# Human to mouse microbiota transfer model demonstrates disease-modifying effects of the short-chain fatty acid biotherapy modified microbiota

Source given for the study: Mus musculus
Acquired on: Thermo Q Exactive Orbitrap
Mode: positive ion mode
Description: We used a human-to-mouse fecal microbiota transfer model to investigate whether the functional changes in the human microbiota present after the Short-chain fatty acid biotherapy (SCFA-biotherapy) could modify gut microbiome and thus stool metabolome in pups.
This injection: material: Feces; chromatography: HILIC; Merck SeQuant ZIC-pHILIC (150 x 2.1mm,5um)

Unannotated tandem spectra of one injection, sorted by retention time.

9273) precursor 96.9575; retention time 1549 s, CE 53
M/Z	Height %
56.9651	100

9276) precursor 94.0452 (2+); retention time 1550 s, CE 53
M/Z	Height %
51.7256	4
53.6863	4
56.9015	5
56.9652	6
59.5212	7
59.8338	5
62.0662	5
63.0112	6
63.9854	6
64.8890	6
68.0496	11
69.5772	6
71.0293	100
71.5299	6
72.0283	7
80.0346	36
80.5348	9
81.0332	6
82.5373	16
96.0238	23
97.0077	24
134.7005	5
141.8625	6

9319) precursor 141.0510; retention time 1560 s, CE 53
M/Z	Height %
56.9651	100
99.9707	27
100.0245	34
101.0253	5
117.9813	43
118.0351	14
135.9920	40

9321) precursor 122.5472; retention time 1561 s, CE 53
M/Z	Height %
80.0496	10
82.0137	6
100.0245	100
118.0351	53

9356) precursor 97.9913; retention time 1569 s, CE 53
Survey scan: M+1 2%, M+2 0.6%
M/Z	Height %
56.9651	100

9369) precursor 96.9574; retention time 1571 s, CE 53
M/Z	Height %
56.9651	100

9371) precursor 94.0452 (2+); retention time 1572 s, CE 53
M/Z	Height %
53.4156	5
56.9649	8
59.5214	12
61.6320	6
62.0240	6
67.0545	12
68.0495	26
71.0293	100
71.5299	10
72.0281	17
80.0344	55
82.5372	24
96.0237	20
97.0077	33
100.0245	10
124.1305	7

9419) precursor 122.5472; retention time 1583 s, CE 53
M/Z	Height %
79.0180	5
80.0496	9
82.0139	7
88.0233	6
100.0245	100
118.0351	50

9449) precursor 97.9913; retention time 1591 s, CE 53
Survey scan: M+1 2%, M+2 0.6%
M/Z	Height %
56.9651	100

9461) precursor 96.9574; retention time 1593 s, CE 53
M/Z	Height %
56.9651	100

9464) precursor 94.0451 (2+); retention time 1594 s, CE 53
M/Z	Height %
54.0341	9
56.9651	11
58.7106	7
63.4613	7
64.3320	7
67.0542	17
68.0496	26
69.2764	7
71.0292	100
71.5295	14
72.0278	20
76.7682	9
80.0344	38
81.0331	11
82.5370	19
83.3189	9
92.0431	8
96.0236	18
97.0076	43
100.0245	13
102.8451	8
110.5148	8
128.1227	9
152.6227	8
172.0929	8

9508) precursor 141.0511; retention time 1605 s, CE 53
M/Z	Height %
56.9651	100
99.9707	30
100.0245	35
101.0254	4
112.0870	4
117.9813	43
118.0351	14
135.9920	44

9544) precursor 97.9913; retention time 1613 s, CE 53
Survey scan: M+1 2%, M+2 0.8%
M/Z	Height %
56.9651	100

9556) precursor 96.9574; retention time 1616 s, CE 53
M/Z	Height %
56.9651	100

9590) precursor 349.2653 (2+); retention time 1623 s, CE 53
M/Z	Height %
55.0546	35
82.0652	9
83.0494	11
83.0857	17
92.0438	25
100.0756	10
100.1122	100
101.0596	9
110.0599	9
111.0441	13
128.0705	11
163.6426	11
182.1546	18
209.1661	21
210.1498	49
213.1789	42
213.6810	9
227.1761	33
233.1909	14
276.7283	71
277.2304	35
326.2814	12
340.2595	78
340.7613	41
343.3078	56
349.2658	28
452.3593	22
453.3488	11

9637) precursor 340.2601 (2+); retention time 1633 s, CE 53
M/Z	Height %
82.0652	10
83.0856	20
100.0759	7
100.1122	100
101.1156	7
110.0603	9
111.0442	13
117.1387	6
128.0708	11
163.6438	11
182.1544	34
209.1654	24
210.1495	58
211.1528	7
213.1786	27
213.6801	9
227.1759	35
228.1593	7
276.7283	72
277.2300	30
326.2814	11
331.2546	19
331.7554	8
340.2599	86
343.3072	46
344.3103	11
452.3602	26
453.3576	9

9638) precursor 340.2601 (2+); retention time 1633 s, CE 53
M/Z	Height %
82.0653	10
83.0493	6
83.0857	19
100.1122	100
101.1155	7
110.0601	9
111.0442	13
117.1388	7
128.0710	12
163.6442	13
182.1545	34
209.1655	23
210.1496	55
211.1528	8
213.1785	26
213.6806	7
226.1920	6
227.1759	38
276.7284	77
277.2299	32
326.2801	11
331.2548	17
331.7561	8
340.2599	77
343.3072	49
344.3098	12
452.3603	24
453.3571	11

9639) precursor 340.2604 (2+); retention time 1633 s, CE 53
M/Z	Height %
82.0654	11
83.0493	7
83.0857	22
100.0759	9
100.1122	100
101.1155	8
110.0602	8
111.0441	13
128.0708	13
154.1230	6
163.6441	12
182.1545	34
209.1653	26
210.1496	59
211.1532	10
213.1785	28
213.6799	9
227.1757	36
276.7284	74
277.2299	29
326.2805	10
331.2546	17
331.7558	10
340.2599	67
343.3071	48
344.3099	14
452.3608	25
453.3562	11

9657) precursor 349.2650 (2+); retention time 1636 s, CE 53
M/Z	Height %
55.0545	27
67.0544	6
82.0653	11
83.0857	17
92.0441	12
98.0965	8
100.0757	9
100.1122	100
110.0604	8
111.0440	14
117.1385	7
128.0710	11
182.1547	27
209.1655	20
210.1497	52
213.1788	27
227.1759	29
276.7288	63
277.2297	26
285.2416	6
326.2821	8
340.2607	48
340.7635	21
343.3072	47
344.3100	12
349.2649	28
452.3596	19
453.3561	12

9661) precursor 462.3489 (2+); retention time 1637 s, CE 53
M/Z	Height %
82.0654	8
83.0493	11
83.0856	13
92.0408	15
100.0758	10
100.1123	100
111.0442	18
128.0707	10
182.1546	30
209.1660	33
210.1495	75
211.1525	8
213.1790	11
227.1769	21
276.7281	11
340.2621	9
343.3073	19
389.8128	28
390.3167	23
390.8172	7
444.3401	10
453.3445	76
453.8457	57
454.3497	20
462.3491	60
569.4763	28
570.4810	14
678.5324	8

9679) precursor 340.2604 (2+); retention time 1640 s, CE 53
M/Z	Height %
82.0653	11
83.0857	22
100.0758	7
100.1122	100
101.1156	11
110.0603	9
111.0441	13
128.0709	12
163.6441	9
182.1545	30
209.1654	25
210.1496	52
211.1528	13
213.1786	20
213.6798	12
227.1758	31
227.6780	10
276.7282	59
277.2299	36
277.7315	11
326.2800	10
331.2551	12
331.7562	11
340.2599	48
343.3072	43
344.3097	16
452.3602	20
453.3598	13

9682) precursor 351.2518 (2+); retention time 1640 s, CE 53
M/Z	Height %
55.0546	15
57.0701	4
83.0856	9
89.0599	10
91.0542	6
92.0421	6
100.1122	35
101.1155	4
128.0704	5
133.0862	5
182.1547	8
195.1232	6
209.1648	6
210.1494	17
277.7316	5
287.7199	11
326.2796	4
335.2814	11
342.2455	22
342.7484	6
343.3064	6
351.2511	100
365.2913	4
453.3472	5
474.3434	8
475.3295	5
552.4499	7
602.3860	4

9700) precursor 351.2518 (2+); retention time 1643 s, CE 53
M/Z	Height %
55.0545	9
57.0700	5
82.0654	7
83.0857	8
89.0599	13
91.0542	6
97.0886	5
100.1123	30
110.0601	6
115.0754	6
133.0863	5
182.1543	7
193.1342	27
195.1233	6
209.1656	7
210.1496	16
283.1657	33
287.7188	9
288.2212	5
335.2796	13
342.2462	22
342.7470	12
351.2511	100
365.2894	7
474.3445	10
475.3284	6
552.4484	6
602.3915	5

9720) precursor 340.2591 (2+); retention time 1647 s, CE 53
M/Z	Height %
55.0546	19
82.0653	12
83.0493	7
83.0857	21
100.0761	7
100.1122	100
110.0602	11
111.0444	13
128.0712	10
163.6442	13
182.1546	32
209.1653	24
210.1496	53
211.1527	7
213.1787	26
213.6802	8
227.1758	32
227.6777	7
276.7284	73
277.2302	26
326.2812	11
331.2546	17
331.7567	7
340.2602	59
343.3073	44
344.3106	10
452.3609	22
453.3557	10

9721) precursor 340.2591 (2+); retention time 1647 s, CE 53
M/Z	Height %
82.0653	11
83.0857	20
100.0760	7
100.1123	100
110.0602	10
111.0442	15
128.0709	10
163.6441	13
182.1544	32
209.1655	22
210.1496	56
211.1531	8
213.1786	30
213.6803	10
226.1920	7
227.1759	37
227.6776	8
276.7285	84
277.2300	33
277.7318	7
326.2807	11
331.2550	19
331.7571	9
340.2600	72
343.3073	45
344.3108	11
452.3608	26
453.3554	10

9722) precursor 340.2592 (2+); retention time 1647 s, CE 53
M/Z	Height %
55.0546	15
82.0653	10
83.0493	8
83.0857	22
100.1122	100
101.1156	7
110.0602	10
111.0443	15
128.0708	14
163.6443	12
182.1545	31
209.1653	24
210.1495	56
211.1528	9
213.1786	27
213.6805	7
227.1759	33
276.7283	72
277.2302	31
277.7309	8
326.2802	11
331.2549	18
331.7566	8
340.2602	54
343.3075	46
344.3099	10
452.3607	25
453.3564	9

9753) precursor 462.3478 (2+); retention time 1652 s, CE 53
M/Z	Height %
82.0652	9
83.0857	19
100.1121	80
111.0442	16
128.0705	12
143.0164	29
175.0424	9
182.1542	29
209.1656	24
210.1495	57
213.1789	13
226.1918	9
227.1751	20
228.1593	9
326.2808	10
343.3071	25
389.8124	26
390.3131	13
444.3368	14
444.8417	11
452.3584	8
453.3443	100
453.8459	63
454.3466	21
462.3483	29
569.4753	26
570.4774	9
679.5240	9

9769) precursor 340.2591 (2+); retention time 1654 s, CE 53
M/Z	Height %
82.0652	13
83.0857	21
100.1122	100
101.1155	11
110.0602	11
111.0442	14
128.0709	13
163.6442	13
182.1545	33
209.1655	24
210.1497	50
211.1530	10
213.1786	19
213.6802	9
227.1759	33
227.6779	9
228.1597	7
276.7284	56
277.2299	35
277.7318	8
326.2804	11
331.2547	11
331.7566	12
340.2600	44
343.3073	39
344.3102	15
452.3608	20
453.3614	11

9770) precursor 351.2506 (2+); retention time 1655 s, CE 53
M/Z	Height %
55.0545	8
82.0653	4
83.0856	6
89.0598	5
91.0543	3
92.0443	2
100.0757	3
100.1122	28
110.0600	3
111.0444	5
128.0712	3
182.1543	8
209.1653	7
210.1495	15
287.7188	11
288.2195	3
292.6923	3
335.2783	5
342.2456	23
342.7470	10
348.2634	3
351.2509	100
365.2889	7
453.3474	3
474.3416	9
475.3319	6
552.4501	6
602.3907	3

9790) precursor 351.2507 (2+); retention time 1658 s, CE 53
M/Z	Height %
55.0546	9
82.0653	6
83.0857	7
89.0596	6
92.0421	4
100.1122	31
110.0602	5
111.0440	3
182.1550	7
193.1342	16
195.1234	3
209.1652	6
210.1495	14
283.1658	18
287.7194	8
288.2196	5
335.2795	5
342.2460	20
342.7475	9
343.2480	3
348.2614	4
351.2510	100
365.2877	5
453.3448	3
474.3425	10
475.3366	5
552.4477	5
602.3882	4

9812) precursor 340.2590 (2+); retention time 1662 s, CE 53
M/Z	Height %
55.0545	19
82.0652	12
83.0856	22
100.0757	8
100.1122	100
110.0602	10
111.0442	12
128.0708	9
154.1230	7
163.6442	12
182.1544	29
209.1654	21
210.1496	56
211.1527	8
213.1784	21
227.1758	32
227.6771	6
276.7284	68
277.2302	31
277.7316	7
326.2811	11
331.2547	19
331.7565	7
340.2599	67
343.3071	47
344.3105	8
452.3606	25
453.3554	9

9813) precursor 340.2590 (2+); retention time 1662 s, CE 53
M/Z	Height %
55.0545	11
82.0653	12
83.0857	23
100.1122	100
110.0601	10
111.0443	17
128.0707	12
163.6441	11
182.1544	32
209.1654	24
210.1496	57
211.1531	9
213.1786	25
213.6802	8
227.1758	37
227.6774	8
228.1593	7
276.7282	78
277.2300	33
277.7311	7
326.2801	11
331.2545	19
331.7563	10
340.2600	67
343.3073	47
344.3103	13
452.3603	24
453.3543	10

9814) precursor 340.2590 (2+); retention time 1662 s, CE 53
M/Z	Height %
55.0545	12
82.0653	12
83.0857	23
100.1122	100
101.1154	8
110.0602	10
111.0443	14
128.0709	11
163.6441	11
182.1545	33
209.1654	24
210.1496	59
211.1530	11
213.1786	30
213.6797	8
226.1918	9
227.1758	37
276.7283	74
277.2298	32
277.7318	9
326.2811	12
331.2545	15
331.7563	11
340.2599	61
343.3074	45
344.3101	11
452.3605	26
453.3561	11

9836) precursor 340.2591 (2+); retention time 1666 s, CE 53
M/Z	Height %
82.0652	12
83.0856	20
100.1122	100
101.1155	25
110.0602	9
111.0442	13
128.0709	11
163.0756	10
182.1545	26
183.1579	14
209.1655	17
210.1493	39
210.1685	11
211.1530	23
213.6803	19
227.1756	18
227.6776	19
228.1790	13
240.2326	13
276.7283	12
277.2299	58
277.7312	35
331.7561	14
332.2576	15
343.3072	25
344.3102	30
453.3635	17
454.3606	10

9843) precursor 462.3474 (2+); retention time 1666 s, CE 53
M/Z	Height %
82.0652	9
83.0491	6
83.0856	9
100.1122	56
101.1158	6
111.0443	8
128.0709	11
143.0166	23
163.6445	6
175.0429	6
182.1548	23
209.1659	18
210.1495	43
213.1780	7
227.1767	12
340.2604	6
343.3075	15
389.8132	22
390.3128	9
444.3413	13
444.8405	10
452.3598	6
453.3445	100
453.8464	52
454.3497	13
462.3483	21
569.4760	14
678.5298	9

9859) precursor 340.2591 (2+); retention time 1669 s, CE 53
M/Z	Height %
82.0653	13
83.0856	19
100.0757	7
100.1122	100
101.1154	10
110.0602	9
111.0443	14
128.0709	11
163.6443	11
182.1546	32
209.1655	24
210.1495	54
211.1530	11
213.1786	24
213.6801	8
227.1758	34
227.6774	12
276.7284	65
277.2301	43
277.7310	11
326.2805	11
331.2549	11
331.7563	12
340.2600	52
343.3071	45
344.3105	15
452.3605	22
453.3608	12

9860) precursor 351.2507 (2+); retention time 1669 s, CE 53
M/Z	Height %
55.0546	9
82.0653	5
83.0857	7
92.0418	4
100.1122	35
110.0602	3
111.0442	3
128.0709	4
182.1542	7
209.1655	8
210.1495	16
211.1524	3
287.7195	12
288.2216	7
335.2796	4
342.2457	30
342.7475	12
343.2476	3
348.2625	4
351.2510	100
365.2890	7
453.3448	3
474.3425	12
475.3307	7
552.4486	7
553.4525	3
574.4325	3
602.3898	3

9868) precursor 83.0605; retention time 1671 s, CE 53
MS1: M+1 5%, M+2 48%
M/Z	Height %
55.0545	2
56.0498	11
83.0605	100

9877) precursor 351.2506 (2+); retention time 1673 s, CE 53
M/Z	Height %
55.0545	7
82.0653	6
83.0492	3
83.0857	7
100.1122	32
110.0603	4
111.0441	4
115.0755	3
128.0709	4
182.1546	8
193.1342	10
209.1657	8
210.1497	15
283.1656	12
287.7197	13
288.2208	3
335.2803	3
342.2457	22
342.7467	10
348.2628	4
351.2509	100
365.2878	8
453.3467	3
474.3422	10
475.3377	6
552.4518	6
553.4532	3
602.3905	4

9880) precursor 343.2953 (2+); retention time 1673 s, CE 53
M/Z	Height %
55.0545	7
57.0702	8
83.0856	6
92.0445	5
95.0493	13
100.1123	18
101.1157	9
105.0337	56
106.0368	4
163.0757	77
164.0788	8
210.1488	6
211.1529	5
240.2326	100
241.2360	18
278.2322	11
278.7337	5
341.7648	5
345.3124	5

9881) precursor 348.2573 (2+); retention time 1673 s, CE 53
M/Z	Height %
55.0545	45
81.0700	32
82.0653	18
83.0494	16
83.0857	24
92.0427	33
98.0965	26
100.0758	19
100.1121	100
111.0442	26
128.0708	22
182.1543	40
209.1655	28
210.1491	82
226.1434	31
227.1755	49
228.1592	17
259.1695	65
260.1737	21
276.2126	31
276.7298	54
326.2804	22
339.7463	30
340.2597	47
340.7628	16
343.3081	25
348.2569	26
452.3598	18

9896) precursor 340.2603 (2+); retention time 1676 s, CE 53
M/Z	Height %
55.0545	15
82.0653	10
83.0856	20
100.0759	7
100.1121	100
101.1155	8
110.0604	9
111.0442	12
128.0708	13
141.1152	7
163.6442	13
182.1545	33
209.1652	24
210.1493	60
211.1527	7
213.1785	24
213.6804	8
227.1758	37
276.7282	86
277.2300	33
326.2803	12
331.2547	21
331.7579	8
340.2597	77
343.3071	48
344.3101	10
452.3610	23
453.3575	11

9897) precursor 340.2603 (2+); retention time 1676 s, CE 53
M/Z	Height %
55.0545	11
82.0653	11
83.0491	7
83.0856	19
100.0758	7
100.1122	100
110.0601	9
111.0443	12
128.0708	13
163.6441	13
182.1545	31
209.1654	20
210.1495	53
211.1526	7
213.1785	22
213.6796	7
227.1757	30
227.6773	8
276.7282	75
277.2296	28
326.2796	11
331.2547	15
331.7556	7
340.2598	63
343.3070	41
344.3098	11
452.3603	22
453.3543	10

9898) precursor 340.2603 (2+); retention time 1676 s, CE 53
M/Z	Height %
55.0545	15
82.0652	11
83.0492	8
83.0856	20
100.0760	8
100.1122	100
110.0603	10
111.0442	14
128.0709	12
163.6440	10
182.1544	35
209.1655	21
210.1494	59
211.1526	9
213.1784	27
213.6799	7
227.1759	36
227.6774	7
276.7283	79
277.2301	32
326.2807	12
331.2545	20
331.7566	11
340.2597	55
343.3074	51
344.3099	12
452.3604	25
453.3575	12

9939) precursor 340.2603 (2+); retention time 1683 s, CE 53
M/Z	Height %
82.0653	11
83.0856	21
100.1121	100
101.1154	9
110.0602	9
111.0441	12
128.0707	10
163.6440	9
182.1543	29
183.1579	7
209.1651	22
210.1494	49
211.1525	10
213.1784	26
213.6797	10
227.1758	36
227.6777	8
276.7282	70
277.2298	39
277.7308	8
326.2805	10
331.2546	13
331.7563	7
340.2598	57
343.3071	40
344.3104	13
452.3602	21
453.3579	11

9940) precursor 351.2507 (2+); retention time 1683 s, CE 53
M/Z	Height %
55.0545	9
82.0652	4
83.0491	2
83.0856	7
100.1122	30
101.1152	2
110.0600	3
111.0442	4
128.0709	3
182.1549	7
209.1656	5
210.1496	14
287.7189	9
288.2205	5
292.6923	2
335.2784	2
342.2453	22
342.7473	8
348.2639	4
351.2507	100
365.2891	5
435.3351	2
453.3448	3
474.3440	9
475.3309	6
552.4468	5
574.4271	3
602.3917	3

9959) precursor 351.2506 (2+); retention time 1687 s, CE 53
M/Z	Height %
55.0545	9
82.0653	6
83.0855	5
89.0596	3
92.0430	3
100.1122	28
101.1155	3
110.0600	3
111.0443	5
128.0703	3
182.1545	7
193.1341	9
209.1654	5
210.1495	13
283.1655	10
287.7189	8
288.2210	4
292.6938	3
342.2455	20
342.7465	8
348.2628	3
351.2509	100
365.2894	5
453.3456	3
474.3427	9
475.3295	6
552.4517	8
574.4323	3

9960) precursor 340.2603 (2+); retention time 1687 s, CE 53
M/Z	Height %
82.0653	10
83.0856	20
100.1122	100
101.1155	25
111.0441	14
128.0708	11
164.1457	11
182.1545	28
183.1579	15
209.1653	18
210.1494	43
210.1687	11
211.1528	27
213.1784	12
213.6800	23
227.1757	18
227.6772	20
228.1791	14
240.2324	12
276.7283	13
277.2298	63
277.7312	42
331.7559	13
332.2578	15
343.3071	25
344.3103	30
453.3628	19
454.3622	12

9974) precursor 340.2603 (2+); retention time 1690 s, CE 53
M/Z	Height %
55.0545	16
82.0653	11
83.0493	7
83.0856	23
100.1122	100
110.0602	10
111.0442	15
128.0707	10
163.6443	15
182.1543	32
209.1654	24
210.1495	55
211.1519	9
213.1785	30
213.6803	10
226.1916	8
227.1756	32
227.6779	6
276.7282	81
277.2300	30
326.2803	13
331.2543	18
331.7571	8
340.2597	75
343.3069	48
344.3102	10
452.3600	25
453.3571	11

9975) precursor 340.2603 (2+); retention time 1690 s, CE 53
M/Z	Height %
55.0545	8
82.0653	10
83.0493	8
83.0857	20
100.1122	100
101.1155	8
110.0601	9
111.0442	13
128.0709	11
163.6440	12
182.1545	30
209.1653	22
210.1495	49
211.1530	7
213.1784	26
213.6799	8
227.1758	34
227.6776	8
276.7283	60
277.2301	27
326.2812	10
331.2547	14
331.7570	8
340.2598	58
343.3073	42
344.3106	8
452.3600	20
453.3540	8

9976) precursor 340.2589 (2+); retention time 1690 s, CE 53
M/Z	Height %
55.0545	12
82.0652	11
83.0856	20
100.0758	8
100.1122	100
101.1155	8
110.0603	12
111.0441	15
128.0709	10
163.6441	14
182.1544	35
209.1654	22
210.1496	56
211.1525	8
213.1785	24
213.6799	8
227.1758	34
227.6770	8
276.7283	79
277.2299	35
326.2797	11
331.2544	17
331.7560	9
340.2599	65
343.3072	45
344.3111	11
452.3607	25
453.3600	11
